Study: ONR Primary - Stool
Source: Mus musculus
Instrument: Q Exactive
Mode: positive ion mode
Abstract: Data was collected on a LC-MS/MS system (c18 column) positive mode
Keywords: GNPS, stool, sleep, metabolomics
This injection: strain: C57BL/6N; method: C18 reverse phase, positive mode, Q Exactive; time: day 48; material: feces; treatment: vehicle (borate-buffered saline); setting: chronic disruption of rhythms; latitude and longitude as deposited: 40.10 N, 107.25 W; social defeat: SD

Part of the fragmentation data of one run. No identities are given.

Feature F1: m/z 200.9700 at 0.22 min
84.9598 : 8.6;
102.9704 : 2.0;
116.9883 : 3.4;
134.9988 : 26.2;
136.0001 : 1.5;
141.1021 : 2.7;
144.9829 : 2.2;
153.0094 : 12.2;
162.9939 : 24.9;
163.9945 : 2.0;
172.9781 : 9.8;
182.9626 : 1.2;
190.9887 : 100.0;
191.9898 : 7.1;
200.9728 : 20.3

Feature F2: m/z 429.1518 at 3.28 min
232.0708 : 100.0;
233.0732 : 3.9;
250.0790 : 2.7;
254.9732 : 2.3;
429.1520 : 72.1

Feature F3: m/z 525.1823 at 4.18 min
86.9047 : 4.7;
347.2163 : 7.0;
368.8460 : 6.1;
409.2065 : 7.6;
427.2148 : 88.9;
428.2159 : 9.3;
445.2261 : 100.0;
446.2266 : 6.1;
525.1824 : 9.4

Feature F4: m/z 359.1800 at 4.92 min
105.0697 : 4.9;
341.1695 : 8.5;
359.1830 : 100.0

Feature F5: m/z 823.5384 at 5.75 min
65.9682 : 5.5;
91.9105 : 8.2;
204.1248 : 7.1;
236.9188 : 6.1;
413.2359 : 30.6;
431.2467 : 47.2;
449.2577 : 100.0;
668.7011 : 7.5

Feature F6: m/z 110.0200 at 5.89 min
67.0545 : 8.3;
72.9374 : 10.9;
77.9988 : 8.6;
81.0702 : 1.7;
86.0065 : 1.5;
87.0041 : 100.0;
90.9475 : 2.7;
96.0093 : 15.7

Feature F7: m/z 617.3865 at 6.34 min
277.0890 : 100.0;
389.9714 : 7.8;
475.6631 : 6.6;
525.3375 : 14.0;
617.3876 : 70.1

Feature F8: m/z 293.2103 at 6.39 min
55.0182 : 9.7;
55.0547 : 15.5;
67.0546 : 14.7;
69.0702 : 9.0;
75.9403 : 5.9;
79.0543 : 11.5;
81.0701 : 33.0;
83.0856 : 6.9;
93.0699 : 14.9;
95.0491 : 16.9;
95.0855 : 39.6;
107.0495 : 11.3;
107.0856 : 10.8;
109.1008 : 8.1;
111.0445 : 9.4;
119.0850 : 11.2;
125.0963 : 28.2;
131.0858 : 11.7;
133.1007 : 11.4;
137.0960 : 38.2;
149.0965 : 10.7;
151.1129 : 13.5;
163.1117 : 13.6;
177.1281 : 11.7;
181.1236 : 7.5;
191.1419 : 7.6;
275.1995 : 38.2;
293.2093 : 100.0

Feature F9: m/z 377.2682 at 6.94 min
70.9375 : 6.4;
95.9768 : 7.6;
267.9815 : 7.5;
285.2220 : 9.4;
333.1499 : 8.1;
335.1673 : 40.7;
337.1822 : 100.0;
340.7054 : 7.9;
355.1933 : 43.6;
377.2664 : 14.6

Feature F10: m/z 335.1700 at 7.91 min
72.9373 : 6.9;
93.0089 : 5.3;
331.1343 : 10.2;
333.1510 : 30.5;
335.1662 : 100.0

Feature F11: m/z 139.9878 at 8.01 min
57.9353 : 12.9;
72.9374 : 1.1;
74.0967 : 22.1;
98.9613 : 9.4;
114.0888 : 1.3;
116.9718 : 100.0;
139.9880 : 2.4

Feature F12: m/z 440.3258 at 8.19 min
50.0009 : 1.6;
100.9300 : 1.9;
129.9289 : 1.7;
131.1193 : 2.3;
158.0336 : 19.5;
203.9714 : 1.7;
245.8134 : 2.0;
305.2815 : 11.4;
440.3260 : 100.0

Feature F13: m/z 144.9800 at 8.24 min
62.9294 : 19.9;
103.9555 : 14.1;
121.9661 : 100.0;
144.9820 : 3.2

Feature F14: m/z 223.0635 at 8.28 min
102.0255 : 25.5;
115.8549 : 30.9;
191.8152 : 29.3;
223.0634 : 100.0

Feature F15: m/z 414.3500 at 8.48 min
100.8525 : 5.8;
150.0676 : 33.8;
151.0754 : 100.0;
152.0831 : 6.7;
191.1067 : 11.4;
226.9713 : 6.4;
255.8830 : 5.7;
258.1496 : 5.9;
282.1975 : 7.6;
321.2089 : 6.7;
414.3496 : 64.8

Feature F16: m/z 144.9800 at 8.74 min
62.9294 : 20.6;
80.9395 : 1.1;
103.9555 : 13.6;
121.9661 : 100.0;
144.9822 : 3.5

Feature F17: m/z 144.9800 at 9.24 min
62.9295 : 18.8;
103.9556 : 13.5;
121.9662 : 100.0;
122.9696 : 1.3;
144.9823 : 3.6

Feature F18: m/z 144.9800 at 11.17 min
57.0771 : 1.7;
62.9294 : 16.6;
103.9555 : 13.4;
121.9661 : 100.0

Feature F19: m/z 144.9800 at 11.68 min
62.9294 : 19.8;
103.9556 : 14.0;
121.9661 : 100.0;
144.9820 : 3.0
